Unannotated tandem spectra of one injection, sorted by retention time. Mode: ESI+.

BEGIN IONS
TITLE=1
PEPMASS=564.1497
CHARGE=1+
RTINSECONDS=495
60.9869 519
88.9028 484
95.0853 938
96.1197 567
121.1007 712
121.1522 606
134.8754 464
137.0954 871
155.0678 479
229.8185 492
230.2292 549
235.0121 449
256.0931 539
297.1049 562
321.1906 773
349.0764 592
367.0853 998
408.8361 518
432.0700 906
433.0556 963
448.1035 790
459.2660 815
476.0913 999
484.5498 496
517.4619 725
END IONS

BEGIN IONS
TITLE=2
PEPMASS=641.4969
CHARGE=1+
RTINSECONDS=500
166.0851 156
167.0885 72
182.1167 36
183.1194 18
208.0953 308
209.0988 238
210.1001 88
291.1685 738
292.1718 999
293.1744 530
295.0728 40
301.1523 66
302.1557 92
303.1591 32
305.1841 37
306.1873 51
307.1935 36
308.2043 35
320.1688 16
324.2158 36
332.3418 16
333.1780 119
334.1826 205
335.1848 162
352.1906 32
353.1944 38
484.2491 21
609.3302 17
END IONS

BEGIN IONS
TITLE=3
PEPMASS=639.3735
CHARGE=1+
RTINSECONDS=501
166.0852 108
182.1165 23
208.0955 292
209.0989 21
291.1685 999
292.1718 124
301.1527 101
302.1561 11
305.1840 49
307.1996 29
319.1632 19
333.1788 218
334.1817 31
351.1895 32
END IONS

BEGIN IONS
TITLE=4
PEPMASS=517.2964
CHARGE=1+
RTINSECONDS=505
86.0954 7
104.1062 63
105.1094 15
184.0722 142
185.0757 37
361.1192 5
370.2121 6
499.3020 6
517.2952 999
END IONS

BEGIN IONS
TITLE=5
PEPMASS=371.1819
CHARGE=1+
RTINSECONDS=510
268.2613 999
354.3360 462
359.9968 371
END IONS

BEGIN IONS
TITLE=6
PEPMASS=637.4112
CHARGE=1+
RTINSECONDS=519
69.9830 21
86.9676 22
115.0092 20
123.0796 21
132.0058 19
151.8984 21
184.0970 22
199.0490 20
218.1029 21
227.8207 19
261.1475 21
274.7437 24
289.1536 102
291.1675 123
518.0822 21
552.3179 20
553.8465 22
625.0824 24
637.4149 999
END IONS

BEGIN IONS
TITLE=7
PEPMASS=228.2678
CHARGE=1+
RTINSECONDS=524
227.0825 9
227.9985 87
228.0941 121
228.2673 999
END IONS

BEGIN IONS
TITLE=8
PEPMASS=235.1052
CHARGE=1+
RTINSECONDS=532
111.0529 219
151.0382 558
152.0414 30
235.1049 999
END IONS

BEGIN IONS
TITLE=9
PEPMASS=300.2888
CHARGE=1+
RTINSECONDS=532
104.0698 45
300.2879 999
END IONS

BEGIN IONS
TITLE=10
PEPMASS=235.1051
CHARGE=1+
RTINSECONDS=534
111.0528 178
151.0380 480
152.0413 18
207.1366 6
235.1047 999
END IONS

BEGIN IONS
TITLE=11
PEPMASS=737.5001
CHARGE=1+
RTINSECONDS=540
737.4973 999
END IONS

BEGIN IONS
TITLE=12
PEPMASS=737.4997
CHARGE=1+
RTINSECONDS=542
737.4973 999
END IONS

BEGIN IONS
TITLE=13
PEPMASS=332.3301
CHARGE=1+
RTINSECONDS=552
91.0535 16
119.0847 999
120.0880 95
136.1113 18
212.2362 250
213.2397 36
214.2519 41
240.2675 13
332.3307 813
END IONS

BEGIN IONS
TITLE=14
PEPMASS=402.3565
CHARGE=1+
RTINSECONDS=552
283.2612 999
402.3543 163
END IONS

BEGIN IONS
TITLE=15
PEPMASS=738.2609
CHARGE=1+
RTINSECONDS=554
104.1064 19
124.0999 10
132.1011 52
190.1072 24
192.1227 35
209.9069 10
237.2261 10
248.1484 11
291.0825 11
309.2538 11
320.1689 24
360.2008 10
386.7129 11
400.2292 62
440.2609 50
457.2742 18
480.2910 53
504.4294 10
520.3197 19
574.3698 999
575.3744 46
576.3854 340
610.3480 45
END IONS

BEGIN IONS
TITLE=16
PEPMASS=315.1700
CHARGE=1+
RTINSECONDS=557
114.9606 22
115.9668 27
116.9731 30
153.1014 20
154.1076 479
155.1113 35
170.0847 872
171.0882 69
181.0857 24
186.1638 39
216.1554 9
251.0567 9
283.1129 17
315.1692 999
END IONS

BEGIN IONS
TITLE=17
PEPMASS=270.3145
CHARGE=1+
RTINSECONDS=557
270.0452 109
270.3139 999
END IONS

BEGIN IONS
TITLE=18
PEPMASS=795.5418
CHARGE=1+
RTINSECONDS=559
795.5381 999
795.6653 29
795.7208 36
END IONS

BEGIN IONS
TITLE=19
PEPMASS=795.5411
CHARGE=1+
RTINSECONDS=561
795.5383 999
END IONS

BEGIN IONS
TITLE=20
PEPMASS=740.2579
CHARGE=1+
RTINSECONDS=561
58.0648 15
59.0724 23
93.0691 19
104.1061 22
132.1008 42
184.0725 15
190.1063 46
192.1219 21
248.1487 15
264.1405 21
320.1691 50
360.1984 21
374.2152 14
387.2210 15
400.2315 45
426.2436 20
440.2643 22
442.2705 12
466.2727 11
480.2885 15
482.3043 12
506.3054 11
574.3699 999
575.3732 139
576.3815 552
577.3885 44
578.3945 83
612.3475 50
END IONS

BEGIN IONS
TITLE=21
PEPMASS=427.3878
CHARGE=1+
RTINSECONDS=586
426.0508 248
426.1378 124
426.4062 51
427.0578 736
427.1116 61
427.1407 96
427.1960 70
427.2573 313
427.3002 999
427.3983 70
END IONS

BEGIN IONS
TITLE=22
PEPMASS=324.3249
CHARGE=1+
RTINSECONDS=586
324.0916 132
324.3240 999
END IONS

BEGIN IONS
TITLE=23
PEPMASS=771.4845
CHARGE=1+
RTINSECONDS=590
184.0722 74
613.8431 5
771.4814 999
END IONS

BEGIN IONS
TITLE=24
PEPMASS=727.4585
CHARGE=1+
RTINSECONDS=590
727.4550 999
END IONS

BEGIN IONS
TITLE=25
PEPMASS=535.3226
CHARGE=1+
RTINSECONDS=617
533.2773 7
535.3216 999
END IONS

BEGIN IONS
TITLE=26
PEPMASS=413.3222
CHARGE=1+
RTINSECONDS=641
412.3921 9
413.1292 112
413.1805 132
413.3211 999
END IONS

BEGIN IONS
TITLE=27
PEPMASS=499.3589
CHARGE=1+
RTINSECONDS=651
81.0695 8
83.0851 6
89.0593 7
95.0845 11
107.0851 6
109.1001 10
119.0852 6
121.1006 10
123.1163 7
133.1008 9
135.1163 9
147.1159 7
149.1322 6
159.1169 6
161.1321 7
163.1479 5
189.1636 6
449.2937 6
467.3007 19
484.1845 20
485.1864 7
499.3580 999
END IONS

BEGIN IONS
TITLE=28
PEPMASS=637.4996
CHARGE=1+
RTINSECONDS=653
411.2662 9
446.2813 7
519.2360 22
577.2779 23
579.2507 15
605.2677 8
637.4966 999
END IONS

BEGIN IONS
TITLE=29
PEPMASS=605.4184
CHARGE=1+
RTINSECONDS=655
81.0693 25
95.0847 26
109.1003 28
119.0846 32
121.1002 27
129.0536 32
131.0846 28
133.1003 35
145.1004 30
147.1157 28
155.0694 32
159.1155 36
161.1317 40
173.1313 40
213.1626 42
215.1781 47
229.1936 31
239.1783 37
255.1722 28
257.1884 54
459.2146 46
499.2084 29
513.3688 30
545.2512 999
546.2544 353
573.2456 233
574.2493 76
605.4181 211
END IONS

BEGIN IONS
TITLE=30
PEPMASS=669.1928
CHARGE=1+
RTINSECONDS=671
319.1137 11
494.1489 10
495.1523 39
496.1498 26
520.1286 50
521.1319 251
522.1277 999
523.1310 210
524.1376 13
536.1395 10
554.1527 37
582.1479 13
593.1501 12
594.1495 49
595.1514 13
608.1807 29
609.1826 218
610.1790 102
611.1819 13
637.1661 56
638.1652 13
669.1931 287
END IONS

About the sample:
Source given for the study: environmental samples
Instrument: LTQ Orbitrap Elite
Study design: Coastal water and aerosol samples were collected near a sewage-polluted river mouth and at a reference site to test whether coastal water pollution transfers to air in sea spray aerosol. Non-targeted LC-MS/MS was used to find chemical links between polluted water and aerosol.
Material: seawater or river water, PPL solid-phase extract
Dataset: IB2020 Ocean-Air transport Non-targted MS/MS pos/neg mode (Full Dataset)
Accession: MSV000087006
